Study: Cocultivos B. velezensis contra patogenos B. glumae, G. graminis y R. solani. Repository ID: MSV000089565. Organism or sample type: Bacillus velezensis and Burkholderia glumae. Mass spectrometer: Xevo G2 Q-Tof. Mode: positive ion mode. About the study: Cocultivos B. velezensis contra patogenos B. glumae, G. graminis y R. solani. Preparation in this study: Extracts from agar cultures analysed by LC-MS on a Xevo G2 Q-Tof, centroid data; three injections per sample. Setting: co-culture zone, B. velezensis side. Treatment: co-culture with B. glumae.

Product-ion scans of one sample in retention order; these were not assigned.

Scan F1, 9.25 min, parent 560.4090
Ion m/z = 199.1396,214.1636,215.1675,357.2379,371.2539,372.2598,373.2618,387.2856,388.2891,389.2920,514.3293,544.3766,545.3813,560.4060
abundance = 8,24,2,7,18,13,2,100,32,3,2,14,8,3

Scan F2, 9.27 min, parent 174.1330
Ion m/z = 91.0573,106.0681,115.0575,117.0609,118.0679,127.0567,130.0683,131.0746,132.0849,143.0759,144.0843,145.0900,158.1000,159.1076
abundance = 38,12,12,47,24,10,50,12,20,20,100,16,42,9

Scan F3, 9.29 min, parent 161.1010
Ion m/z = 77.0406,89.0379,90.0495,91.0579,92.0602,101.0412,102.0469,103.0580,105.0731,115.0546,117.0721,118.0808,119.0880,128.0595
abundance = 27,18,25,100,12,25,13,32,24,77,26,37,15,39

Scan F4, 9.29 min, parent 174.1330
Ion m/z = 91.0569,106.0681,115.0570,117.0616,118.0680,127.0576,130.0684,131.0765,132.0838,143.0771,144.0842,145.0905,158.1009,159.1062
abundance = 34,12,17,47,24,14,51,9,20,22,100,19,33,10

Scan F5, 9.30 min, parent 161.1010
Ion m/z = 65.0427,77.0426,89.0418,90.0511,91.0571,92.0631,102.0527,103.0573,105.0731,115.0585,116.0654,117.0726,118.0486,118.0784
abundance = 10,29,36,31,100,8,8,41,60,60,16,69,9,91

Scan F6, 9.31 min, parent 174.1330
Ion m/z = 77.0411,91.0576,115.0571,117.0609,118.0672,127.0564,130.0684,131.0744,132.0835,143.0768,144.0847,145.0887,158.1003,159.1078
abundance = 11,35,18,53,21,11,58,13,21,22,100,18,38,12

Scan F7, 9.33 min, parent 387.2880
Ion m/z = 184.1170,198.1319,199.1400,200.1428,214.1634,329.2074,341.2074,342.2147,356.2330,357.2386,358.2416,371.2539,372.2606,387.2853
abundance = 11,30,77,7,36,10,13,24,12,100,23,32,18,37

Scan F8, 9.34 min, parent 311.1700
Ion m/z = 105.0732,115.0576,117.0730,118.0807,133.1046,135.0475,136.0506,146.0761,147.0789,161.0998,161.1345,162.1030
abundance = 4,3,5,15,6,59,5,23,2,100,4,13

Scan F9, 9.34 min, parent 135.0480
Ion m/z = 56.0336,62.0227,63.0250,64.0289,77.0371,77.0439,78.0479,87.0255,90.0467,91.0476,92.0302,94.0489,118.0696,119.0381
abundance = 22,6,24,6,7,42,9,8,24,7,100,16,8,23

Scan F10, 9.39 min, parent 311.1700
Ion m/z = 77.0409,91.0574,92.0290,105.0735,107.0513,117.0726,118.0803,133.1040,135.0476,136.0500,146.0758,161.0999,162.1040
abundance = 5,7,2,10,7,3,12,4,67,4,15,100,7

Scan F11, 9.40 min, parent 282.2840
Ion m/z = 67.0572,69.0731,77.0410,79.0574,81.0736,83.0888,91.0575,93.0729,95.0886,97.0682,97.1047,100.0787,107.0884,121.1055
abundance = 27,83,36,74,68,100,51,78,81,52,66,27,53,27

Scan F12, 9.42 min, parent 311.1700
Ion m/z = 77.0421,91.0573,92.0279,105.0732,107.0517,115.0528,118.0806,133.1038,135.0474,136.0518,146.0758,161.0998,162.1019
abundance = 6,7,3,9,7,3,10,4,69,3,19,100,8

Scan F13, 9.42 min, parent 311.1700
Ion m/z = 77.0417,91.0571,105.0377,105.0748,107.0520,117.0731,118.0813,133.1054,135.0476,136.0499,146.0764,161.0998,162.1028,177.0609
abundance = 6,5,2,10,6,3,11,4,71,4,15,100,10,3

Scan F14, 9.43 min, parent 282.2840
Ion m/z = 69.0728,77.0416,79.0574,81.0719,83.0886,91.0582,93.0725,95.0876,97.0684,97.1037,100.0796,107.0885,121.1041,240.2771
abundance = 50,20,40,47,87,44,100,56,36,48,21,35,24,17

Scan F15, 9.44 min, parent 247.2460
Ion m/z = 83.0622,105.0715,107.0878,121.0807,122.0856,123.0967,124.0888,135.0961,149.1408,180.0742,203.0719,203.0842,225.0943,232.0744
abundance = 10,13,10,17,46,23,100,11,10,23,12,11,15,9

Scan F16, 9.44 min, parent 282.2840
Ion m/z = 69.0721,77.0424,79.0562,81.0733,83.0884,91.0559,93.0729,95.0880,97.0671,97.1044,107.0887,109.1021,111.0830,121.1039
abundance = 100,31,59,78,99,40,100,61,46,77,64,24,24,45

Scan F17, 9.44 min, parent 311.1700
Ion m/z = 77.0409,91.0573,105.0714,107.0516,118.0814,131.0890,133.1075,135.0473,136.0506,146.0760,161.1000,162.1033
abundance = 4,6,12,7,12,2,4,68,5,15,100,8

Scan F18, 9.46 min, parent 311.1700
Ion m/z = 77.0421,91.0576,105.0738,107.0516,118.0812,133.1044,135.0475,136.0513,146.0753,161.1003,162.1042
abundance = 4,6,7,9,10,5,66,4,16,100,11

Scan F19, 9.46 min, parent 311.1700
Ion m/z = 77.0398,91.0566,92.0298,105.0727,107.0512,117.0750,118.0813,133.1055,135.0474,136.0496,146.0768,147.0469,161.0997,162.1035
abundance = 5,4,4,8,6,3,12,4,63,5,14,3,100,5

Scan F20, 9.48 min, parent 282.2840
Ion m/z = 69.0728,72.0511,77.0430,79.0590,81.0718,83.0800,83.0890,86.0637,91.0574,93.0731,95.0882,97.1043,107.0847,135.1199
abundance = 89,34,34,88,83,37,99,34,100,91,82,77,87,33

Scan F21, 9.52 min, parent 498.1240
Ion m/z = 69.0754,72.0794,84.0476,86.1000,135.0486,199.1776,201.1269,292.0425,298.0482,300.2292,303.1444,324.1975,332.1450,333.1444
abundance = 20,24,16,80,42,35,17,22,21,22,57,15,100,16

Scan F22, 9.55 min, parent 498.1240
Ion m/z = 84.0474,86.0998,102.0569,135.0447,199.1841,201.1316,227.1793,253.2360,296.2237,298.0427,299.0338,303.1434,331.1008,332.1455
abundance = 16,100,17,25,27,15,14,9,11,9,13,22,15,51

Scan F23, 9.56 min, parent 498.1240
Ion m/z = 84.0469,86.0994,102.0581,135.0503,136.0646,154.1619,199.1832,201.1290,229.1214,250.2066,303.1403,305.0510,332.1442,333.1354
abundance = 46,100,26,23,25,18,33,32,29,25,27,24,48,34

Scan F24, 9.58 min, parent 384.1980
Ion m/z = 144.0843,158.1029,184.1163,198.1233,199.1422,213.1241,214.1664,301.1663,329.2136,341.2069,357.2231,357.2415,371.2498,372.2598
abundance = 19,15,42,35,75,18,70,19,22,22,39,100,36,42

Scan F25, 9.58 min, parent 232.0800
Ion m/z = 126.0359,150.0498,151.0569,152.0621,175.0583,176.0659,177.0708,178.0758,201.0625,202.0685,203.0766,204.0833,205.0890,232.0805
abundance = 4,4,37,7,5,100,38,6,4,13,66,22,3,12

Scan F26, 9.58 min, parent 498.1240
Ion m/z = 84.0453,86.0984,98.0551,102.0582,130.0547,161.0993,195.1726,199.1852,201.1296,227.1762,303.1413,305.0611,331.1088,332.1417
abundance = 52,100,21,28,15,18,15,41,62,21,34,21,19,54

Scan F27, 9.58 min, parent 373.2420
Ion m/z = 81.0723,91.0575,131.0701,137.0061,158.1007,171.1113,174.1350,187.1537,198.1278,226.0180,229.1157,261.1573,268.0063,373.2413
abundance = 3,29,2,3,8,4,2,6,3,2,8,6,6,100

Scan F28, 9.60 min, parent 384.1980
Ion m/z = 81.0743,95.0887,184.1179,198.1322,199.1047,199.1400,214.1637,234.1170,329.2054,340.2050,342.2140,357.2413,369.2445,371.2527
abundance = 8,10,33,37,13,74,46,11,13,8,35,100,13,29

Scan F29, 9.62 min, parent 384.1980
Ion m/z = 91.0577,100.0380,174.1298,198.1287,199.1377,210.0954,214.1636,330.2137,341.2198,355.2234,357.2357,357.2917,358.2518,370.2355
abundance = 10,9,10,22,47,12,59,10,11,14,100,10,9,11

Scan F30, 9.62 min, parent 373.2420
Ion m/z = 88.0727,88.0793,91.0603,106.0879,144.0868,162.0355,174.1301,184.1143,229.1212,234.1156,270.9744,311.2993,329.2101,373.2419
abundance = 4,9,10,16,4,10,5,4,3,5,4,3,4,100

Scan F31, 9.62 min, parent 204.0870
Ion m/z = 128.0513,150.0492,151.0570,152.0634,153.0661,174.0490,175.0573,176.0654,177.0683,178.0766,201.0621,202.0690,204.0838
abundance = 3,16,38,14,2,2,14,100,60,20,16,31,70

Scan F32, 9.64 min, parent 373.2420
Ion m/z = 70.0673,81.0727,88.0774,88.0942,91.0572,95.0873,106.0895,158.0945,174.1277,186.1388,229.1264,271.0634,317.0702,373.2388
abundance = 4,4,22,4,18,6,27,4,3,3,7,3,4,100

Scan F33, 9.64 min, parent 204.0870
Ion m/z = 104.0521,128.0532,150.0498,151.0573,152.0641,153.0635,174.0508,175.0574,176.0650,177.0683,178.0783,201.0605,202.0689,204.0839
abundance = 3,4,15,42,16,3,3,16,100,53,17,15,33,73

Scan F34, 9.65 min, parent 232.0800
Ion m/z = 126.0371,150.0498,151.0575,152.0629,175.0581,176.0656,177.0703,178.0750,201.0613,202.0692,203.0770,204.0831,205.0868,232.0797
abundance = 4,9,41,7,7,100,47,7,5,15,71,31,4,15

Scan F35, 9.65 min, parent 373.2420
Ion m/z = 70.0668,88.0792,91.0573,95.0888,106.0896,107.0879,123.0632,174.1296,183.1048,229.1291,242.1023,311.3022,354.3321,373.2427
abundance = 4,14,5,2,31,7,3,3,4,10,2,4,2,100

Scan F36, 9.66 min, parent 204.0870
Ion m/z = 128.0533,150.0488,151.0577,152.0653,153.0662,163.0608,175.0572,176.0656,177.0694,178.0776,201.0621,202.0692,204.0844
abundance = 3,14,34,12,3,2,17,100,55,21,12,24,67

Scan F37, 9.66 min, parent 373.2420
Ion m/z = 70.0692,88.0793,91.0588,93.0732,106.0895,127.0543,221.1311,227.0213,227.0398,229.1256,232.7541,250.9862,311.3179,373.2424
abundance = 2,7,16,1,19,1,1,1,1,6,1,1,2,100

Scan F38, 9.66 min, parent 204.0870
Ion m/z = 101.0411,128.0536,150.0502,151.0574,152.0646,153.0682,175.0581,176.0650,177.0678,178.0605,178.0796,201.0621,202.0687,204.0840
abundance = 2,4,17,33,15,3,12,100,57,4,12,15,28,72

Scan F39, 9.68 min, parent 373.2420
Ion m/z = 88.0792,91.0583,96.0938,97.0755,106.0910,107.0885,160.0784,229.1257,273.1238,301.1601,307.1154,310.3172,311.3079,373.2422
abundance = 14,16,2,2,16,3,2,6,2,3,2,3,4,100

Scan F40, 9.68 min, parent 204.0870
Ion m/z = 104.0537,128.0535,149.0398,150.0480,151.0574,152.0634,153.0604,175.0562,176.0654,177.0687,178.0785,201.0611,202.0692,204.0837
abundance = 3,4,2,13,33,20,4,15,100,68,17,19,27,79

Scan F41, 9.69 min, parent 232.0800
Ion m/z = 77.0415,126.0391,150.0501,151.0569,152.0638,175.0582,176.0658,177.0708,178.0741,201.0624,202.0694,203.0766,204.0833,232.0807
abundance = 4,4,4,33,7,5,100,38,4,4,13,71,32,12

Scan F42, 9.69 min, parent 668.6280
Ion m/z = 283.2682,284.2723,311.2994,312.3035
abundance = 100,14,96,16

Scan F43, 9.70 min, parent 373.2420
Ion m/z = 70.0691,88.0771,88.0844,91.0583,92.0573,106.0910,107.0887,135.0514,174.1424,193.0580,199.1375,214.1326,357.2398,373.2404
abundance = 4,8,3,16,5,15,6,2,2,4,2,3,4,100

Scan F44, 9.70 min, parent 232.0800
Ion m/z = 105.0387,126.0374,150.0511,151.0577,152.0609,175.0572,176.0661,177.0704,178.0753,202.0669,203.0776,204.0832,205.0893,232.0803
abundance = 3,5,5,37,6,5,100,34,5,12,64,23,4,11

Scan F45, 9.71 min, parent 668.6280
Ion m/z = 283.2684,284.2709,311.2995,312.3029
abundance = 100,15,99,18

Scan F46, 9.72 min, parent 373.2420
Ion m/z = 81.0772,88.0793,91.0535,106.0888,171.1112,192.0599,194.1469,214.1691,229.1217,253.0804,253.1220,268.9967,311.2971,373.2421
abundance = 16,24,34,51,32,47,22,18,45,15,32,16,35,100

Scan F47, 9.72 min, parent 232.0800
Ion m/z = 105.0329,126.0368,150.0484,151.0565,152.0642,165.0717,175.0568,176.0664,177.0706,178.0740,202.0683,203.0769,204.0833,232.0808
abundance = 5,4,6,28,7,4,6,100,37,4,6,57,23,14

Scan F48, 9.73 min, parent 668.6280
Ion m/z = 95.0863,283.2686,284.2715,311.3002,312.3026
abundance = 2,100,16,98,14

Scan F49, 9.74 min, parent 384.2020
Ion m/z = 83.0933,129.0761,141.0737,148.0644,158.0973,170.0168,174.1327,198.1342,199.1397,202.0554,214.1651,341.2123,357.2384,371.2454
abundance = 11,13,16,11,22,14,28,14,29,18,23,21,100,13

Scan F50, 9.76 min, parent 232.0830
Ion m/z = 77.0401,105.0352,126.0362,150.0478,151.0575,152.0645,175.0597,176.0665,177.0724,201.0635,202.0692,203.0777,204.0814,232.0822
abundance = 5,6,10,8,43,10,10,100,52,10,16,70,35,15

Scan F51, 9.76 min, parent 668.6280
Ion m/z = 283.2682,284.2725,311.2994,312.3028
abundance = 100,12,99,14

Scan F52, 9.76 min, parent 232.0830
Ion m/z = 77.0411,117.0633,126.0393,149.0392,150.0500,151.0593,152.0625,164.0707,176.0672,177.0701,178.0728,203.0776,204.0836,232.0835
abundance = 8,4,22,4,6,50,14,5,100,50,10,71,47,6

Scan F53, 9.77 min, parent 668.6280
Ion m/z = 283.2683,284.2721,311.3000,312.3039,313.3012
abundance = 100,15,98,14,2

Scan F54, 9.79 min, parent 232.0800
Ion m/z = 77.0402,105.0373,126.0315,150.0518,151.0568,165.0795,175.0572,176.0655,177.0690,178.0795,201.0666,202.0574,203.0765,204.0835
abundance = 8,5,5,17,46,5,5,100,47,13,7,6,74,60

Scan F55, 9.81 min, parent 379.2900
Ion m/z = 71.0934,79.0567,116.0575,135.0822,157.0893,170.9927,178.9326,195.1257,198.1265,199.0309,200.1487,204.0838,232.0809,323.9886
abundance = 12,10,13,11,17,16,23,11,10,25,19,62,100,11

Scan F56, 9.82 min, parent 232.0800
Ion m/z = 105.0312,110.0742,130.0704,149.0771,151.0562,154.0329,175.0590,176.0643,177.0716,178.0827,201.0704,203.0763,204.0855,232.0833
abundance = 12,9,9,7,32,8,9,100,45,6,10,54,18,10

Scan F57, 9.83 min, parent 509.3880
Ion m/z = 83.0242,86.0955,109.0382,124.0501,167.0600,168.0621,174.1325,177.1019,236.1291,406.3488,449.3582,450.3615,451.3599,509.3919
abundance = 5,4,9,5,6,17,9,7,20,5,49,19,4,100

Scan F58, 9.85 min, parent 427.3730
Ion m/z = 81.0731,91.0565,93.0734,95.0884,105.0718,107.0889,109.1049,110.0995,119.0885,121.1045,133.1040,147.1210,149.1369,161.1373
abundance = 34,21,42,43,24,38,20,100,23,14,13,13,16,13

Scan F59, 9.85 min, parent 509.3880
Ion m/z = 83.0246,86.0952,108.0319,109.0394,110.0305,124.0519,167.0585,168.0657,177.1022,236.1273,406.3520,449.3563,450.3547,509.3904
abundance = 9,4,5,14,4,7,5,23,3,30,5,66,19,100

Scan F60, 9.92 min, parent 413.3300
Ion m/z = 121.0300,125.0230,149.0245,150.0279,161.0292,164.0746,174.1330,177.0547,194.1480,240.1046,252.0677,256.0536,266.0895,413.3293
abundance = 2,1,18,3,2,2,1,1,1,2,2,2,2,100

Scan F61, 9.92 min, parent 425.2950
Ion m/z = 81.0727,91.0571,93.0723,95.0879,98.1027,105.0751,107.0900,109.1040,110.1001,123.1195,196.1073,201.1603,208.0996,425.2961
abundance = 47,15,33,100,54,33,50,35,94,31,16,29,17,65

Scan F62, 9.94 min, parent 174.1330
Ion m/z = 77.0416,91.0573,106.0649,115.0579,117.0609,118.0669,128.0624,130.0681,132.0836,143.0753,144.0847,145.0892,158.0997,159.1064
abundance = 12,36,10,13,43,14,11,50,24,18,100,23,48,14

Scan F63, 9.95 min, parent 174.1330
Ion m/z = 77.0419,91.0578,103.0573,115.0565,117.0592,118.0670,130.0695,131.0750,132.0838,143.0769,144.0835,145.0880,158.1004,159.1050
abundance = 11,24,8,17,39,17,48,7,15,21,100,13,36,8

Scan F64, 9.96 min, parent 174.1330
Ion m/z = 77.0419,91.0574,115.0573,117.0607,118.0675,128.0561,130.0698,131.0748,132.0836,143.0771,144.0843,145.0883,158.0998,159.1069
abundance = 12,25,20,48,11,11,44,13,17,25,100,18,47,15

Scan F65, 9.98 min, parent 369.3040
Ion m/z = 133.0122,145.0088,158.0738,158.0977,186.1760,199.1335,229.1889,312.1393,324.3383,325.1790,327.9642,355.2304,356.0185,369.3065
abundance = 11,11,8,9,9,16,13,11,14,10,17,9,14,100

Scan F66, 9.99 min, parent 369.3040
Ion m/z = 112.0818,134.1058,135.1191,145.1065,158.1019,203.1478,211.1250,245.1443,275.1569,315.1593,326.9740,328.1866,355.2278,369.3044
abundance = 4,3,4,5,11,3,5,5,6,4,3,3,7,100

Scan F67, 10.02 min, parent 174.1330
Ion m/z = 77.0413,91.0576,106.0705,115.0562,117.0615,118.0671,128.0487,130.0686,132.0843,143.0755,144.0843,145.0897,158.1003,159.1075
abundance = 12,26,10,21,36,11,5,51,16,32,100,18,57,14

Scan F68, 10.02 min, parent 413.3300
Ion m/z = 101.0689,116.0566,132.0813,150.1347,174.1345,211.1430,214.1587,294.0181,353.2029,357.2404,371.2525,383.2227,384.2493,413.3290
abundance = 6,10,6,3,6,3,3,3,4,6,5,4,4,100

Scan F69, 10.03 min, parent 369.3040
Ion m/z = 129.0746,130.0639,157.0858,158.0993,159.1026,187.1160,200.0569,228.0597,250.1569,267.0014,325.3350,335.2332,355.2242,369.2998
abundance = 10,18,16,28,10,11,11,13,12,12,11,16,12,100

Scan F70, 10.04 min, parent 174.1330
Ion m/z = 77.0404,91.0578,106.0671,115.0574,117.0612,118.0682,130.0677,131.0742,132.0842,143.0764,144.0840,145.0900,158.0992,159.1056
abundance = 7,30,8,12,45,18,46,13,15,22,100,12,46,14

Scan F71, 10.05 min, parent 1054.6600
Ion m/z = 86.0986,201.1277,217.1413,227.1820,245.1361,245.1914,328.1913,346.1489,352.2521,370.2640,459.2333,465.3386,483.3475,703.4150
abundance = 49,45,36,28,55,34,35,29,84,100,76,52,76,59

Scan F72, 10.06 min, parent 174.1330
Ion m/z = 91.0569,106.0682,115.0573,117.0607,118.0672,127.0571,130.0683,131.0739,132.0837,143.0762,144.0841,145.0896,158.1000,159.1044
abundance = 17,7,18,42,16,8,50,11,12,21,100,17,44,10

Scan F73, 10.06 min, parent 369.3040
Ion m/z = 130.0724,132.0866,143.0779,149.0324,154.0675,157.0930,158.0992,159.1229,186.0457,187.0467,206.0661,222.0623,353.2161,369.3039
abundance = 15,17,18,20,13,16,100,12,13,21,12,12,17,58

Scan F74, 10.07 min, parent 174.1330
Ion m/z = 77.0412,91.0571,106.0678,115.0573,117.0614,118.0679,130.0683,131.0736,132.0840,143.0766,144.0841,145.0898,158.1002,159.1070
abundance = 9,29,10,14,47,18,50,9,21,20,100,16,50,10

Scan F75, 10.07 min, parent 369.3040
Ion m/z = 148.0248,157.0936,158.0994,159.1040,160.1078,170.1020,170.1147,172.1145,186.0400,186.0511,187.0513,205.0586,261.9159,355.2170
abundance = 10,40,100,12,11,20,11,11,10,11,10,15,16,16

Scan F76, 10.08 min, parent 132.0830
Ion m/z = 77.0426,89.0418,90.0501,91.0539,103.0583,104.0539,115.0590,116.0549,117.0618,118.0636,119.0426,128.0534,130.0687,132.0845
abundance = 9,51,44,14,20,7,8,5,100,6,9,7,23,5

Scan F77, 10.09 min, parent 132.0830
Ion m/z = 77.0340,77.0460,89.0427,90.0506,91.0503,91.0597,93.0637,105.0724,115.0587,117.0593,118.0634,119.0397,130.0668,132.0861
abundance = 5,5,63,19,7,9,6,14,8,100,26,8,27,23

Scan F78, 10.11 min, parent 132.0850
Ion m/z = 67.0327,77.0327,77.0405,79.0581,89.0405,90.0482,92.0266,103.0553,109.0106,115.0603,116.0677,117.0609,119.0379,130.0663
abundance = 4,4,6,7,37,37,6,11,8,10,7,100,7,5

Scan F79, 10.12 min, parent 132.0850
Ion m/z = 77.0432,79.0638,89.0408,90.0528,91.0558,92.0531,98.9678,103.0597,105.0770,117.0604,118.0760,119.0385,130.0677,132.0852
abundance = 15,9,23,17,10,8,7,5,5,100,4,8,23,8

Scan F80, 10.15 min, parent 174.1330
Ion m/z = 77.0417,91.0571,106.0672,115.0570,117.0609,118.0665,130.0682,131.0746,132.0832,143.0758,144.0836,145.0878,158.1007,159.1091
abundance = 14,24,14,14,51,20,57,13,14,21,100,22,46,11

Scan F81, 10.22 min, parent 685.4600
Ion m/z = 86.0995,136.0650,174.1322,185.1640,199.1857,200.1918,201.1272,215.1055,227.1793,229.1247,245.1904,328.1919,342.2094,441.2779
abundance = 62,10,12,12,100,8,40,8,67,15,12,34,20,10

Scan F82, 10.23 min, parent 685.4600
Ion m/z = 86.0995,136.0668,185.1688,199.1837,201.1258,202.1279,213.1659,227.1805,229.1256,267.2478,328.1879,342.1915,427.3029,441.2800
abundance = 61,15,13,100,66,11,16,52,17,20,21,12,11,12

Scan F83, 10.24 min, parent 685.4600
Ion m/z = 86.0992,154.1591,174.1319,183.1220,185.1699,199.1832,201.1262,213.1662,215.1120,227.1812,229.1212,267.2460,312.2970,328.1881
abundance = 75,12,14,17,20,100,64,12,17,63,26,12,18,29

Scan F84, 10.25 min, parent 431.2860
Ion m/z = 91.0548,122.9554,149.0303,157.1077,184.1234,187.1308,199.1402,214.1591,229.1213,230.1234,287.1660,288.1661,306.1836,431.2832
abundance = 2,2,2,1,1,1,1,2,2,2,39,2,1,100

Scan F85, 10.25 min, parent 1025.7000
Ion m/z = 86.0992,199.1851,201.1279,227.1798,228.1830,229.1237,328.1920,338.2368,339.2409,356.2486,357.2506,441.2755,442.2787,470.3378
abundance = 69,76,53,100,40,37,49,86,65,62,61,38,53,47

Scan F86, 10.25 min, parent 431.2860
Ion m/z = 69.0736,91.0577,93.0598,95.0862,138.9910,174.1369,194.0995,214.1621,244.0650,287.1668,288.1691,326.9620,347.2289,431.2840
abundance = 1,2,1,1,1,1,1,1,1,19,3,1,1,100

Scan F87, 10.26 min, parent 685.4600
Ion m/z = 86.0980,136.0639,183.1145,185.1671,199.1834,200.1878,201.1266,215.1096,227.1793,229.1111,296.1991,328.1806,328.1995,342.2050
abundance = 90,24,25,20,100,16,77,16,90,20,14,24,15,18

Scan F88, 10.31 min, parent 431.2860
Ion m/z = 229.1226,287.1655,288.1690,431.2813
abundance = 3,41,8,100

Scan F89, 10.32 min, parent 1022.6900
Ion m/z = 86.0995,199.1841,201.1278,227.1793,229.1223,328.1912,338.2369,342.2087,356.2484,441.2778,451.3222,469.3326,582.4191,685.4597
abundance = 53,58,37,96,37,68,96,40,100,83,48,74,33,45

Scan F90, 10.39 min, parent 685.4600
Ion m/z = 86.0982,154.1653,174.1302,183.1153,185.1676,199.1833,200.1895,201.1287,202.1299,227.1785,254.2240,328.1894,342.2104,413.2806
abundance = 40,8,29,8,11,100,8,46,6,38,9,20,6,6

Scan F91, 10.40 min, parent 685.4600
Ion m/z = 86.0989,174.1319,183.1154,185.1684,199.1845,201.1279,227.1810,229.1219,245.1859,267.2450,328.1891,329.1961,342.2065,390.2602
abundance = 73,33,12,12,100,33,57,20,17,15,22,14,16,11
